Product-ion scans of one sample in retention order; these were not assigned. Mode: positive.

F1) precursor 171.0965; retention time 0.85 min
| m/z | rel. int. |
|---|---|
| 80.050 | 3 |
| 82.061 | 12 |
| 83.086 | 7 |
| 107.954 | 7 |
| 110.066 | 4 |
| 121.956 | 4 |
| 125.079 | 7 |
| 125.115 | 5 |
| 129.956 | 5 |
| 130.010 | 7 |
| 133.058 | 9 |
| 136.105 | 5 |
| 144.968 | 2 |
| 158.056 | 4 |
| 160.076 | 15 |
| 162.007 | 4 |
| 171.095 | 100 |

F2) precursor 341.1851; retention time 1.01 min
| m/z | rel. int. |
|---|---|
| 108.082 | 4 |
| 140.140 | 5 |
| 144.080 | 4 |
| 155.068 | 6 |
| 161.133 | 5 |
| 167.071 | 4 |
| 172.076 | 10 |
| 173.074 | 5 |
| 183.105 | 5 |
| 186.087 | 8 |
| 188.071 | 5 |
| 189.079 | 4 |
| 203.050 | 5 |
| 210.077 | 5 |
| 211.084 | 6 |
| 224.125 | 4 |
| 242.110 | 4 |
| 280.025 | 4 |
| 294.093 | 5 |
| 303.104 | 4 |
| 317.059 | 5 |
| 341.186 | 100 |

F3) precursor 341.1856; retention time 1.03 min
| m/z | rel. int. |
|---|---|
| 77.036 | 5 |
| 80.053 | 6 |
| 85.085 | 5 |
| 117.061 | 6 |
| 129.130 | 6 |
| 138.085 | 5 |
| 167.074 | 5 |
| 173.082 | 9 |
| 177.172 | 7 |
| 195.105 | 7 |
| 198.114 | 6 |
| 205.085 | 5 |
| 225.083 | 5 |
| 226.129 | 11 |
| 245.071 | 6 |
| 254.105 | 5 |
| 266.190 | 5 |
| 269.055 | 5 |
| 294.090 | 9 |
| 317.061 | 5 |
| 339.251 | 6 |
| 341.186 | 100 |

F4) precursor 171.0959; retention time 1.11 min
| m/z | rel. int. |
|---|---|
| 83.070 | 4 |
| 110.057 | 6 |
| 111.065 | 5 |
| 115.048 | 5 |
| 125.960 | 3 |
| 142.083 | 6 |
| 143.970 | 3 |
| 145.057 | 8 |
| 146.060 | 3 |
| 147.145 | 2 |
| 150.005 | 4 |
| 157.959 | 6 |
| 160.074 | 10 |
| 165.948 | 5 |
| 171.096 | 100 |

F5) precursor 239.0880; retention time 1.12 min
| m/z | rel. int. |
|---|---|
| 81.068 | 12 |
| 89.060 | 12 |
| 122.072 | 16 |
| 123.040 | 12 |
| 126.088 | 14 |
| 144.086 | 24 |
| 149.061 | 13 |
| 151.099 | 15 |
| 153.028 | 15 |
| 153.880 | 10 |
| 155.151 | 8 |
| 169.937 | 11 |
| 181.164 | 9 |
| 190.075 | 12 |
| 193.014 | 20 |
| 195.129 | 14 |
| 203.936 | 12 |
| 210.078 | 13 |
| 210.922 | 13 |
| 214.922 | 9 |
| 216.030 | 28 |
| 239.087 | 100 |

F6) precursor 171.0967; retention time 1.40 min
| m/z | rel. int. |
|---|---|
| 80.050 | 3 |
| 84.959 | 7 |
| 94.064 | 2 |
| 96.079 | 6 |
| 98.985 | 3 |
| 118.059 | 3 |
| 126.962 | 2 |
| 134.094 | 3 |
| 136.111 | 2 |
| 138.085 | 3 |
| 145.049 | 3 |
| 146.059 | 5 |
| 147.988 | 2 |
| 148.020 | 3 |
| 148.969 | 3 |
| 158.059 | 5 |
| 159.061 | 4 |
| 160.075 | 12 |
| 163.118 | 2 |
| 165.956 | 3 |
| 167.000 | 2 |
| 171.096 | 100 |

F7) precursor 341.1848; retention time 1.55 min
| m/z | rel. int. |
|---|---|
| 75.026 | 11 |
| 84.083 | 20 |
| 116.996 | 9 |
| 126.087 | 13 |
| 145.017 | 11 |
| 148.988 | 10 |
| 156.133 | 9 |
| 160.075 | 13 |
| 165.001 | 10 |
| 182.003 | 10 |
| 185.077 | 16 |
| 222.999 | 10 |
| 223.096 | 9 |
| 227.995 | 10 |
| 253.060 | 11 |
| 253.140 | 12 |
| 279.273 | 12 |
| 289.081 | 11 |
| 298.130 | 12 |
| 319.063 | 9 |
| 339.245 | 14 |
| 341.186 | 100 |

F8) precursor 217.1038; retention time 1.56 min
| m/z | rel. int. |
|---|---|
| 115.058 | 10 |
| 131.960 | 10 |
| 133.932 | 16 |
| 135.041 | 9 |
| 136.929 | 7 |
| 147.983 | 11 |
| 149.013 | 7 |
| 151.935 | 20 |
| 153.940 | 14 |
| 174.948 | 9 |
| 187.923 | 10 |
| 188.091 | 8 |
| 192.969 | 8 |
| 201.007 | 9 |
| 204.978 | 12 |
| 213.031 | 6 |
| 217.105 | 100 |

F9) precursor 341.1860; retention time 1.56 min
| m/z | rel. int. |
|---|---|
| 82.064 | 9 |
| 95.084 | 9 |
| 97.968 | 8 |
| 120.082 | 8 |
| 156.103 | 10 |
| 160.079 | 19 |
| 164.076 | 9 |
| 180.025 | 7 |
| 180.087 | 8 |
| 182.090 | 9 |
| 186.052 | 16 |
| 215.093 | 11 |
| 222.095 | 9 |
| 225.162 | 9 |
| 256.038 | 12 |
| 276.082 | 9 |
| 293.124 | 9 |
| 298.049 | 11 |
| 302.116 | 9 |
| 317.999 | 8 |
| 339.193 | 8 |
| 341.187 | 100 |

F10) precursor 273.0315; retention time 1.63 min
| m/z | rel. int. |
|---|---|
| 91.053 | 46 |
| 131.976 | 14 |
| 135.953 | 10 |
| 149.983 | 10 |
| 158.102 | 7 |
| 164.999 | 100 |
| 166.001 | 8 |
| 171.980 | 7 |
| 174.995 | 14 |
| 180.957 | 12 |
| 181.012 | 8 |
| 183.008 | 17 |
| 193.041 | 8 |
| 196.988 | 7 |
| 206.023 | 34 |
| 208.989 | 7 |
| 210.925 | 8 |
| 218.014 | 8 |
| 249.973 | 8 |
| 250.017 | 25 |
| 258.185 | 9 |
| 268.023 | 14 |

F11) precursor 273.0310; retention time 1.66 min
| m/z | rel. int. |
|---|---|
| 91.054 | 21 |
| 112.120 | 8 |
| 136.961 | 8 |
| 163.005 | 11 |
| 165.001 | 100 |
| 167.049 | 9 |
| 167.984 | 9 |
| 174.991 | 9 |
| 176.156 | 10 |
| 182.047 | 15 |
| 183.010 | 20 |
| 188.014 | 16 |
| 189.001 | 8 |
| 189.018 | 9 |
| 198.968 | 9 |
| 206.025 | 35 |
| 207.017 | 10 |
| 208.002 | 10 |
| 237.149 | 8 |
| 250.011 | 50 |
| 268.031 | 10 |
| 271.132 | 17 |

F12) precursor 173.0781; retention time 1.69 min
| m/z | rel. int. |
|---|---|
| 84.958 | 11 |
| 87.043 | 13 |
| 89.940 | 14 |
| 97.988 | 11 |
| 125.972 | 10 |
| 125.984 | 12 |
| 126.992 | 19 |
| 132.001 | 5 |
| 146.997 | 13 |
| 148.974 | 10 |
| 149.939 | 14 |
| 150.014 | 30 |
| 154.963 | 12 |
| 156.027 | 8 |
| 156.111 | 10 |
| 159.067 | 12 |
| 159.976 | 19 |
| 161.084 | 17 |
| 167.031 | 10 |
| 167.946 | 10 |
| 173.075 | 100 |

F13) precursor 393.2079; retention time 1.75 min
| m/z | rel. int. |
|---|---|
| 90.946 | 4 |
| 113.069 | 5 |
| 131.968 | 4 |
| 156.139 | 5 |
| 165.032 | 5 |
| 167.071 | 4 |
| 169.051 | 4 |
| 177.126 | 5 |
| 181.062 | 5 |
| 182.983 | 4 |
| 218.119 | 5 |
| 221.101 | 5 |
| 222.904 | 4 |
| 235.036 | 5 |
| 236.035 | 6 |
| 294.928 | 5 |
| 301.054 | 5 |
| 321.099 | 4 |
| 326.148 | 6 |
| 347.195 | 6 |
| 391.678 | 5 |
| 393.206 | 100 |

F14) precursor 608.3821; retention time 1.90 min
| m/z | rel. int. |
|---|---|
| 89.055 | 23 |
| 90.061 | 11 |
| 131.068 | 19 |
| 132.072 | 13 |
| 133.084 | 100 |
| 134.089 | 15 |
| 177.108 | 22 |
| 199.083 | 12 |
| 211.030 | 13 |
| 221.141 | 12 |
| 223.161 | 14 |
| 228.978 | 11 |
| 241.108 | 18 |
| 301.303 | 11 |
| 333.107 | 11 |
| 422.203 | 10 |
| 453.217 | 13 |
| 501.236 | 11 |
| 561.164 | 14 |
| 591.360 | 59 |
| 592.382 | 22 |
| 608.385 | 55 |

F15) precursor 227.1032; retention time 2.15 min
| m/z | rel. int. |
|---|---|
| 90.947 | 7 |
| 99.116 | 9 |
| 100.991 | 8 |
| 121.002 | 7 |
| 121.097 | 12 |
| 135.941 | 8 |
| 136.953 | 8 |
| 137.012 | 9 |
| 137.952 | 7 |
| 145.019 | 18 |
| 149.108 | 8 |
| 157.974 | 7 |
| 161.067 | 7 |
| 163.027 | 14 |
| 179.982 | 7 |
| 181.948 | 7 |
| 182.096 | 8 |
| 184.963 | 7 |
| 187.001 | 8 |
| 189.038 | 7 |
| 207.054 | 8 |
| 227.104 | 100 |

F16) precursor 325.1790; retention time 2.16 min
| m/z | rel. int. |
|---|---|
| 80.056 | 15 |
| 81.067 | 9 |
| 85.099 | 10 |
| 89.063 | 11 |
| 106.066 | 9 |
| 122.058 | 9 |
| 126.092 | 28 |
| 136.073 | 33 |
| 140.071 | 15 |
| 157.056 | 9 |
| 163.036 | 9 |
| 164.069 | 100 |
| 165.074 | 9 |
| 178.119 | 15 |
| 182.080 | 33 |
| 183.087 | 14 |
| 191.071 | 9 |
| 196.171 | 13 |
| 203.090 | 9 |
| 253.915 | 9 |
| 279.914 | 11 |
| 286.983 | 12 |

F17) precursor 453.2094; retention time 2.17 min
| m/z | rel. int. |
|---|---|
| 393.212 | 13 |
| 451.167 | 4 |
| 451.213 | 100 |
| 453.210 | 91 |

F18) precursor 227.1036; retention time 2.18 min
| m/z | rel. int. |
|---|---|
| 75.943 | 4 |
| 89.060 | 7 |
| 117.977 | 3 |
| 125.962 | 5 |
| 130.011 | 5 |
| 139.049 | 3 |
| 142.018 | 5 |
| 143.003 | 5 |
| 148.058 | 4 |
| 153.953 | 3 |
| 161.943 | 3 |
| 161.964 | 4 |
| 163.007 | 3 |
| 168.078 | 3 |
| 181.035 | 13 |
| 181.946 | 5 |
| 182.831 | 5 |
| 183.073 | 12 |
| 199.870 | 4 |
| 204.962 | 4 |
| 205.094 | 10 |
| 227.103 | 100 |

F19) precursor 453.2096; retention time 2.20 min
| m/z | rel. int. |
|---|---|
| 393.208 | 18 |
| 394.214 | 3 |
| 451.215 | 100 |
| 453.211 | 94 |

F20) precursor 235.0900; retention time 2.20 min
| m/z | rel. int. |
|---|---|
| 89.057 | 13 |
| 95.023 | 13 |
| 116.957 | 22 |
| 132.955 | 12 |
| 138.033 | 17 |
| 145.041 | 11 |
| 147.039 | 54 |
| 159.046 | 11 |
| 160.045 | 45 |
| 160.986 | 22 |
| 164.983 | 12 |
| 178.997 | 36 |
| 182.059 | 94 |
| 183.059 | 13 |
| 194.935 | 11 |
| 204.081 | 16 |
| 205.015 | 67 |
| 205.067 | 18 |
| 219.036 | 12 |
| 229.032 | 11 |
| 231.023 | 12 |
| 235.089 | 100 |

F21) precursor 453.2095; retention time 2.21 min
| m/z | rel. int. |
|---|---|
| 393.211 | 18 |
| 394.216 | 4 |
| 451.215 | 100 |
| 453.211 | 77 |

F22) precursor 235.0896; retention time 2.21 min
| m/z | rel. int. |
|---|---|
| 89.063 | 21 |
| 111.049 | 8 |
| 125.021 | 16 |
| 132.959 | 12 |
| 135.981 | 9 |
| 147.038 | 51 |
| 152.058 | 11 |
| 160.044 | 40 |
| 161.064 | 8 |
| 171.032 | 9 |
| 178.997 | 16 |
| 181.067 | 12 |
| 182.058 | 43 |
| 190.071 | 10 |
| 203.066 | 11 |
| 204.072 | 25 |
| 205.012 | 40 |
| 212.091 | 9 |
| 213.081 | 13 |
| 213.920 | 8 |
| 222.019 | 10 |
| 235.089 | 100 |

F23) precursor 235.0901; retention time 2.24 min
| m/z | rel. int. |
|---|---|
| 114.943 | 17 |
| 116.966 | 14 |
| 126.039 | 14 |
| 146.038 | 17 |
| 147.042 | 17 |
| 160.046 | 100 |
| 170.996 | 20 |
| 174.073 | 19 |
| 178.997 | 27 |
| 182.058 | 29 |
| 183.077 | 41 |
| 191.065 | 23 |
| 199.923 | 16 |
| 204.067 | 15 |
| 205.021 | 24 |
| 207.056 | 18 |
| 211.926 | 16 |
| 212.076 | 14 |
| 213.072 | 33 |
| 214.074 | 14 |
| 222.016 | 15 |
| 235.091 | 87 |

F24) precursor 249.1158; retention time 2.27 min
| m/z | rel. int. |
|---|---|
| 100.989 | 5 |
| 116.962 | 2 |
| 124.988 | 2 |
| 126.042 | 7 |
| 145.016 | 5 |
| 148.058 | 3 |
| 161.063 | 9 |
| 163.025 | 5 |
| 171.032 | 3 |
| 175.079 | 2 |
| 181.036 | 13 |
| 183.077 | 5 |
| 189.043 | 8 |
| 189.101 | 2 |
| 195.050 | 2 |
| 203.092 | 2 |
| 205.090 | 4 |
| 207.053 | 9 |
| 223.044 | 2 |
| 227.107 | 9 |
| 233.068 | 3 |
| 249.117 | 100 |

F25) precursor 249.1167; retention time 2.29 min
| m/z | rel. int. |
|---|---|
| 100.992 | 5 |
| 113.043 | 2 |
| 119.003 | 3 |
| 124.991 | 3 |
| 137.013 | 3 |
| 143.005 | 3 |
| 147.045 | 2 |
| 161.065 | 6 |
| 162.073 | 2 |
| 163.029 | 8 |
| 181.037 | 3 |
| 183.077 | 5 |
| 184.084 | 2 |
| 189.046 | 3 |
| 191.019 | 2 |
| 205.096 | 2 |
| 207.054 | 11 |
| 215.026 | 3 |
| 225.066 | 5 |
| 227.109 | 4 |
| 233.067 | 11 |
| 249.116 | 100 |

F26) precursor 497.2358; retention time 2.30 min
| m/z | rel. int. |
|---|---|
| 437.236 | 22 |
| 438.240 | 4 |
| 495.240 | 100 |
| 497.236 | 66 |

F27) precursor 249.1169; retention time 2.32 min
| m/z | rel. int. |
|---|---|
| 100.990 | 5 |
| 107.066 | 3 |
| 108.958 | 3 |
| 119.000 | 3 |
| 145.016 | 13 |
| 161.013 | 3 |
| 163.027 | 6 |
| 176.073 | 3 |
| 181.035 | 6 |
| 183.077 | 7 |
| 189.046 | 3 |
| 196.087 | 3 |
| 196.930 | 4 |
| 204.063 | 6 |
| 205.094 | 5 |
| 207.052 | 10 |
| 226.955 | 4 |
| 227.106 | 5 |
| 233.068 | 7 |
| 235.075 | 3 |
| 238.145 | 3 |
| 249.115 | 100 |

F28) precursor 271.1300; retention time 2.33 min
| m/z | rel. int. |
|---|---|
| 119.000 | 4 |
| 126.044 | 1 |
| 132.055 | 1 |
| 136.995 | 1 |
| 145.016 | 3 |
| 146.072 | 1 |
| 161.011 | 2 |
| 161.064 | 3 |
| 163.026 | 15 |
| 174.071 | 2 |
| 183.079 | 2 |
| 189.044 | 2 |
| 205.090 | 3 |
| 207.053 | 13 |
| 225.080 | 1 |
| 227.108 | 2 |
| 233.067 | 5 |
| 249.116 | 1 |
| 251.079 | 9 |
| 252.036 | 1 |
| 252.082 | 3 |
| 271.130 | 100 |

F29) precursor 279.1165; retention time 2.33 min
| m/z | rel. int. |
|---|---|
| 89.059 | 67 |
| 116.964 | 26 |
| 134.974 | 42 |
| 138.031 | 29 |
| 147.038 | 100 |
| 160.045 | 97 |
| 161.049 | 20 |
| 176.983 | 26 |
| 179.000 | 82 |
| 182.054 | 49 |
| 203.073 | 28 |
| 204.074 | 44 |
| 205.017 | 75 |
| 222.017 | 31 |
| 223.025 | 33 |
| 225.089 | 30 |
| 226.083 | 27 |
| 227.081 | 21 |
| 231.030 | 21 |
| 247.042 | 23 |
| 249.044 | 43 |
| 279.114 | 50 |

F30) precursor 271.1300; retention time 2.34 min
| m/z | rel. int. |
|---|---|
| 100.992 | 2 |
| 119.001 | 3 |
| 122.039 | 2 |
| 124.989 | 1 |
| 127.991 | 1 |
| 128.042 | 2 |
| 135.020 | 2 |
| 145.015 | 2 |
| 159.028 | 2 |
| 161.061 | 9 |
| 163.026 | 9 |
| 181.039 | 8 |
| 183.078 | 8 |
| 184.072 | 2 |
| 189.045 | 3 |
| 207.052 | 9 |
| 208.059 | 2 |
| 227.109 | 2 |
| 233.067 | 6 |
| 249.114 | 3 |
| 251.077 | 10 |
| 271.129 | 100 |

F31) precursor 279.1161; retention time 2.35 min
| m/z | rel. int. |
|---|---|
| 89.058 | 51 |
| 134.970 | 20 |
| 135.977 | 13 |
| 138.034 | 12 |
| 147.038 | 81 |
| 160.045 | 46 |
| 161.052 | 16 |
| 176.979 | 12 |
| 179.000 | 93 |
| 182.060 | 45 |
| 203.019 | 15 |
| 204.070 | 44 |
| 205.016 | 83 |
| 205.073 | 28 |
| 222.011 | 12 |
| 227.093 | 13 |
| 246.049 | 15 |
| 248.030 | 22 |
| 249.040 | 100 |
| 263.061 | 13 |
| 277.219 | 15 |
| 279.117 | 57 |

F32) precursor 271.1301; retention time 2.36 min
| m/z | rel. int. |
|---|---|
| 137.035 | 3 |
| 145.014 | 4 |
| 145.069 | 5 |
| 150.032 | 3 |
| 155.017 | 3 |
| 161.061 | 3 |
| 163.028 | 7 |
| 174.074 | 4 |
| 175.074 | 3 |
| 179.057 | 3 |
| 181.046 | 3 |
| 182.042 | 6 |
| 189.042 | 5 |
| 194.131 | 3 |
| 197.086 | 3 |
| 207.053 | 10 |
| 225.062 | 3 |
| 229.053 | 6 |
| 233.072 | 4 |
| 247.026 | 3 |
| 251.080 | 8 |
| 271.130 | 100 |

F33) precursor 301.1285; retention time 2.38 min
| m/z | rel. int. |
|---|---|
| 89.058 | 29 |
| 116.961 | 20 |
| 133.084 | 15 |
| 134.974 | 27 |
| 147.036 | 94 |
| 149.068 | 15 |
| 160.044 | 79 |
| 176.985 | 24 |
| 178.999 | 66 |
| 181.063 | 19 |
| 182.056 | 100 |
| 183.061 | 19 |
| 204.070 | 25 |
| 205.013 | 34 |
| 222.015 | 17 |
| 223.029 | 24 |
| 235.090 | 36 |
| 249.042 | 42 |
| 263.060 | 15 |
| 279.116 | 24 |
| 293.065 | 31 |
| 301.128 | 36 |

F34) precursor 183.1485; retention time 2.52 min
| m/z | rel. int. |
|---|---|
| 97.968 | 67 |
| 113.963 | 55 |
| 115.978 | 7 |
| 131.975 | 27 |
| 140.066 | 9 |
| 140.949 | 8 |
| 141.956 | 12 |
| 146.973 | 8 |
| 149.992 | 9 |
| 151.019 | 13 |
| 152.898 | 9 |
| 156.138 | 100 |
| 159.966 | 53 |
| 161.976 | 11 |
| 164.069 | 9 |
| 165.124 | 9 |
| 166.090 | 12 |
| 177.981 | 28 |
| 183.146 | 57 |

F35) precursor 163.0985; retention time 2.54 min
| m/z | rel. int. |
|---|---|
| 79.052 | 7 |
| 81.069 | 7 |
| 82.064 | 11 |
| 83.071 | 9 |
| 93.070 | 7 |
| 94.066 | 5 |
| 110.050 | 8 |
| 113.056 | 9 |
| 115.053 | 6 |
| 116.058 | 8 |
| 117.066 | 6 |
| 122.013 | 5 |
| 130.064 | 7 |
| 134.985 | 6 |
| 136.076 | 7 |
| 139.981 | 6 |
| 146.059 | 5 |
| 158.056 | 9 |
| 159.067 | 12 |
| 160.070 | 15 |
| 163.099 | 100 |

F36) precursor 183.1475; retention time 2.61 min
| m/z | rel. int. |
|---|---|
| 83.951 | 12 |
| 85.027 | 12 |
| 85.067 | 16 |
| 97.961 | 12 |
| 113.961 | 26 |
| 115.977 | 19 |
| 125.941 | 11 |
| 131.975 | 24 |
| 132.972 | 12 |
| 141.958 | 38 |
| 143.970 | 10 |
| 155.969 | 10 |
| 156.115 | 12 |
| 156.139 | 100 |
| 158.156 | 11 |
| 159.967 | 38 |
| 160.965 | 11 |
| 165.051 | 12 |
| 166.976 | 11 |
| 173.065 | 12 |
| 177.975 | 18 |
| 183.149 | 82 |

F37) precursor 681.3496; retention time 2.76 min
| m/z | rel. int. |
|---|---|
| 126.089 | 12 |
| 133.087 | 10 |
| 150.090 | 34 |
| 166.084 | 9 |
| 192.100 | 54 |
| 226.148 | 9 |
| 264.086 | 8 |
| 291.163 | 8 |
| 359.195 | 53 |
| 360.199 | 9 |
| 385.177 | 18 |
| 413.165 | 13 |
| 431.179 | 13 |
| 484.281 | 43 |
| 485.279 | 15 |
| 538.262 | 10 |
| 556.266 | 9 |
| 609.363 | 50 |
| 610.367 | 25 |
| 663.351 | 9 |
| 679.340 | 12 |
| 681.352 | 100 |

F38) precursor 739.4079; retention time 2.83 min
| m/z | rel. int. |
|---|---|
| 79.050 | 1 |
| 81.033 | 3 |
| 89.061 | 4 |
| 105.066 | 1 |
| 111.079 | 1 |
| 126.087 | 1 |
| 133.094 | 1 |
| 180.101 | 5 |
| 215.126 | 3 |
| 232.128 | 2 |
| 305.185 | 1 |
| 325.151 | 1 |
| 472.245 | 2 |
| 551.309 | 2 |
| 614.312 | 2 |
| 735.437 | 2 |
| 736.407 | 1 |
| 736.465 | 2 |
| 737.334 | 1 |
| 737.361 | 1 |
| 737.424 | 4 |
| 739.409 | 100 |

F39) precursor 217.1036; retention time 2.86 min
| m/z | rel. int. |
|---|---|
| 125.081 | 11 |
| 153.002 | 11 |
| 170.094 | 5 |
| 217.103 | 100 |

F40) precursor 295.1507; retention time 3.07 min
| m/z | rel. int. |
|---|---|
| 150.965 | 11 |
| 151.103 | 8 |
| 153.126 | 9 |
| 167.144 | 10 |
| 168.099 | 14 |
| 171.135 | 11 |
| 184.076 | 9 |
| 188.080 | 9 |
| 209.109 | 10 |
| 232.980 | 10 |
| 233.115 | 15 |
| 235.139 | 10 |
| 247.067 | 9 |
| 249.148 | 8 |
| 255.104 | 11 |
| 272.094 | 9 |
| 277.123 | 9 |
| 285.044 | 10 |
| 289.149 | 12 |
| 293.102 | 10 |
| 293.143 | 26 |
| 295.152 | 100 |

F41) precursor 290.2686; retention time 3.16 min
| m/z | rel. int. |
|---|---|
| 88.075 | 12 |
| 110.070 | 3 |
| 111.118 | 3 |
| 132.091 | 3 |
| 154.129 | 3 |
| 163.072 | 3 |
| 171.081 | 5 |
| 175.149 | 3 |
| 177.128 | 2 |
| 182.129 | 3 |
| 184.152 | 3 |
| 184.204 | 3 |
| 187.143 | 2 |
| 202.113 | 5 |
| 220.103 | 3 |
| 228.235 | 8 |
| 231.084 | 3 |
| 245.966 | 3 |
| 266.128 | 4 |
| 270.200 | 2 |
| 273.064 | 3 |
| 290.269 | 100 |

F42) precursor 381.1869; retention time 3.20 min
| m/z | rel. int. |
|---|---|
| 119.086 | 7 |
| 135.113 | 4 |
| 139.110 | 4 |
| 142.086 | 4 |
| 143.072 | 4 |
| 145.053 | 4 |
| 157.067 | 4 |
| 161.138 | 6 |
| 162.137 | 4 |
| 163.081 | 3 |
| 175.111 | 4 |
| 179.142 | 5 |
| 237.141 | 6 |
| 239.163 | 6 |
| 273.186 | 4 |
| 319.148 | 18 |
| 321.168 | 33 |
| 323.143 | 5 |
| 339.168 | 4 |
| 377.119 | 4 |
| 379.173 | 20 |
| 381.188 | 100 |

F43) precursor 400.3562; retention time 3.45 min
| m/z | rel. int. |
|---|---|
| 161.133 | 2 |
| 357.145 | 4 |
| 398.342 | 40 |
| 400.357 | 100 |

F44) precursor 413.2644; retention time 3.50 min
| m/z | rel. int. |
|---|---|
| 79.054 | 4 |
| 81.069 | 8 |
| 93.068 | 5 |
| 105.071 | 4 |
| 107.070 | 3 |
| 107.084 | 5 |
| 109.101 | 4 |
| 121.102 | 8 |
| 128.066 | 3 |
| 147.116 | 4 |
| 149.130 | 20 |
| 150.135 | 3 |
| 157.101 | 3 |
| 187.148 | 4 |
| 231.174 | 3 |
| 255.218 | 4 |
| 291.157 | 6 |
| 329.195 | 4 |
| 351.176 | 27 |
| 352.188 | 13 |
| 411.198 | 85 |
| 413.266 | 100 |

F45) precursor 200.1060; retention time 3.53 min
| m/z | rel. int. |
|---|---|
| 102.941 | 8 |
| 104.051 | 6 |
| 106.061 | 7 |
| 107.070 | 28 |
| 108.043 | 6 |
| 109.051 | 36 |
| 135.112 | 4 |
| 146.954 | 6 |
| 153.061 | 7 |
| 164.060 | 5 |
| 166.061 | 7 |
| 167.073 | 9 |
| 170.065 | 9 |
| 179.824 | 5 |
| 182.958 | 4 |
| 183.067 | 3 |
| 198.090 | 7 |
| 200.108 | 100 |

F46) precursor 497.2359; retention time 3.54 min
| m/z | rel. int. |
|---|---|
| 81.067 | 3 |
| 93.070 | 3 |
| 95.085 | 3 |
| 105.070 | 6 |
| 117.065 | 4 |
| 119.086 | 8 |
| 133.097 | 7 |
| 137.097 | 3 |
| 145.099 | 6 |
| 147.117 | 5 |
| 175.148 | 4 |
| 177.108 | 4 |
| 235.164 | 5 |
| 315.191 | 6 |
| 317.158 | 3 |
| 375.211 | 5 |
| 377.192 | 6 |
| 435.232 | 9 |
| 437.215 | 15 |
| 495.127 | 13 |
| 495.253 | 70 |
| 497.234 | 100 |

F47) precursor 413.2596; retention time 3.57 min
| m/z | rel. int. |
|---|---|
| 149.133 | 4 |
| 175.148 | 6 |
| 351.178 | 7 |
| 411.198 | 23 |
| 411.248 | 100 |
| 413.262 | 11 |

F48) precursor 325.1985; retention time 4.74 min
| m/z | rel. int. |
|---|---|
| 107.087 | 5 |
| 215.051 | 4 |
| 277.164 | 4 |
| 303.172 | 5 |
| 305.248 | 5 |
| 309.786 | 3 |
| 325.199 | 100 |

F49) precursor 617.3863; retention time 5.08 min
| m/z | rel. int. |
|---|---|
| 117.091 | 2 |
| 133.087 | 1 |
| 255.231 | 1 |
| 256.237 | 1 |
| 363.162 | 4 |
| 364.163 | 1 |
| 389.180 | 1 |
| 407.188 | 3 |
| 559.382 | 8 |
| 560.386 | 2 |
| 573.360 | 1 |
| 615.417 | 1 |
| 617.387 | 100 |

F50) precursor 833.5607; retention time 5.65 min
| m/z | rel. int. |
|---|---|
| 81.069 | 1 |
| 89.060 | 1 |
| 90.062 | 1 |
| 133.084 | 1 |
| 221.136 | 1 |
| 283.274 | 1 |
| 284.267 | 1 |
| 309.277 | 5 |
| 310.282 | 5 |
| 311.286 | 1 |
| 551.305 | 1 |
| 552.300 | 1 |
| 829.615 | 2 |
| 830.602 | 1 |
| 831.523 | 1 |
| 833.559 | 100 |

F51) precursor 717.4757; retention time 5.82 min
| m/z | rel. int. |
|---|---|
| 87.043 | 1 |
| 89.059 | 1 |
| 133.080 | 1 |
| 143.107 | 4 |
| 144.106 | 1 |
| 227.195 | 2 |
| 228.207 | 2 |
| 229.206 | 1 |
| 275.109 | 1 |
| 283.261 | 2 |
| 309.279 | 1 |
| 341.321 | 1 |
| 413.339 | 1 |
| 517.303 | 1 |
| 518.297 | 1 |
| 601.389 | 1 |
| 657.448 | 1 |
| 697.516 | 1 |
| 713.514 | 1 |
| 714.529 | 2 |
| 715.458 | 13 |
| 717.474 | 100 |

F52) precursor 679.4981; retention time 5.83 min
| m/z | rel. int. |
|---|---|
| 89.059 | 8 |
| 133.083 | 12 |
| 177.112 | 5 |
| 283.263 | 3 |
| 309.278 | 100 |
| 310.282 | 21 |
| 311.286 | 4 |
| 353.301 | 3 |
| 675.455 | 4 |
| 676.460 | 23 |
| 677.412 | 3 |
| 677.454 | 4 |

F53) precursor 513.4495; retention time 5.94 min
| m/z | rel. int. |
|---|---|
| 83.103 | 1 |
| 87.062 | 1 |
| 89.078 | 2 |
| 95.106 | 1 |
| 109.123 | 1 |
| 133.113 | 3 |
| 142.059 | 1 |
| 170.191 | 1 |
| 177.144 | 2 |
| 197.128 | 1 |
| 204.127 | 1 |
| 231.130 | 1 |
| 267.326 | 1 |
| 275.168 | 7 |
| 276.175 | 1 |
| 311.360 | 14 |
| 312.366 | 3 |
| 425.375 | 1 |
| 455.430 | 3 |
| 470.415 | 1 |
| 513.450 | 100 |

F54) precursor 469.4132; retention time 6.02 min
| m/z | rel. int. |
|---|---|
| 81.086 | 1 |
| 83.103 | 1 |
| 85.121 | 1 |
| 89.077 | 3 |
| 95.103 | 2 |
| 102.087 | 1 |
| 107.092 | 1 |
| 109.126 | 1 |
| 123.143 | 1 |
| 133.115 | 4 |
| 177.146 | 2 |
| 177.198 | 1 |
| 187.097 | 1 |
| 189.104 | 1 |
| 231.139 | 1 |
| 289.346 | 1 |
| 307.326 | 1 |
| 311.363 | 14 |
| 312.365 | 1 |
| 347.401 | 1 |
| 466.485 | 1 |
| 469.414 | 100 |

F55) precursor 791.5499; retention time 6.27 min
| m/z | rel. int. |
|---|---|
| 311.292 | 6 |
| 312.298 | 4 |
| 789.534 | 100 |
| 791.549 | 73 |

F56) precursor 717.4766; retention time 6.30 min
| m/z | rel. int. |
|---|---|
| 171.137 | 4 |
| 199.168 | 1 |
| 227.200 | 3 |
| 311.295 | 2 |
| 312.300 | 1 |
| 349.182 | 1 |
| 407.190 | 6 |
| 408.194 | 1 |
| 433.204 | 1 |
| 451.219 | 1 |
| 659.473 | 7 |
| 660.476 | 3 |
| 713.522 | 1 |
| 717.477 | 100 |

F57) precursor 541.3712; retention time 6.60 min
| m/z | rel. int. |
|---|---|
| 231.084 | 1 |
| 275.109 | 4 |
| 276.109 | 1 |
| 392.193 | 1 |
| 407.221 | 1 |
| 408.229 | 1 |
| 422.238 | 1 |
| 436.222 | 1 |
| 437.263 | 1 |
| 438.271 | 1 |
| 450.239 | 1 |
| 483.365 | 2 |
| 484.367 | 1 |
| 510.295 | 1 |
| 538.289 | 13 |
| 539.291 | 4 |
| 541.371 | 100 |

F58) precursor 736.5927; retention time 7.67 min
| m/z | rel. int. |
|---|---|
| 86.095 | 3 |
| 87.049 | 6 |
| 99.081 | 2 |
| 130.081 | 3 |
| 143.107 | 16 |
| 145.108 | 2 |
| 171.137 | 9 |
| 175.131 | 3 |
| 227.200 | 63 |
| 228.204 | 4 |
| 255.235 | 14 |
| 280.199 | 3 |
| 310.293 | 4 |
| 311.293 | 19 |
| 312.300 | 7 |
| 367.355 | 5 |
| 433.881 | 2 |
| 523.460 | 3 |
| 563.500 | 3 |
| 733.495 | 8 |
| 734.483 | 5 |
| 736.593 | 100 |

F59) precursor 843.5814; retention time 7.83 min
| m/z | rel. int. |
|---|---|
| 81.068 | 1 |
| 95.086 | 2 |
| 109.107 | 1 |
| 123.117 | 1 |
| 227.200 | 4 |
| 228.202 | 4 |
| 255.228 | 5 |
| 283.262 | 2 |
| 309.276 | 2 |
| 311.300 | 2 |
| 369.351 | 1 |
| 409.348 | 1 |
| 481.476 | 2 |
| 541.509 | 2 |
| 589.361 | 2 |
| 601.514 | 2 |
| 617.394 | 2 |
| 618.396 | 2 |
| 839.626 | 4 |
| 840.627 | 5 |
| 841.611 | 3 |
| 843.581 | 100 |

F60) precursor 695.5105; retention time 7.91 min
| m/z | rel. int. |
|---|---|
| 171.143 | 2 |
| 224.238 | 1 |
| 227.199 | 9 |
| 283.263 | 19 |
| 284.265 | 5 |
| 286.174 | 1 |
| 299.255 | 3 |
| 300.258 | 1 |
| 308.295 | 2 |
| 309.276 | 13 |
| 310.279 | 4 |
| 311.290 | 2 |
| 340.317 | 2 |
| 413.254 | 2 |
| 414.300 | 2 |
| 552.536 | 13 |
| 553.539 | 5 |
| 555.547 | 1 |
| 686.495 | 1 |
| 692.464 | 2 |
| 693.561 | 23 |
| 695.506 | 100 |

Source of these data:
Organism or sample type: Homo sapiens
MS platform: maXis
Material: feces (swab extract)
Method: RP C18 LC-MS/MS positive, maXis qTOF
Extract: 90% ethanol
Dataset: AMG 500 antibiotics 09222016
Keywords: Fecal, American Gut, antibiotic
MassIVE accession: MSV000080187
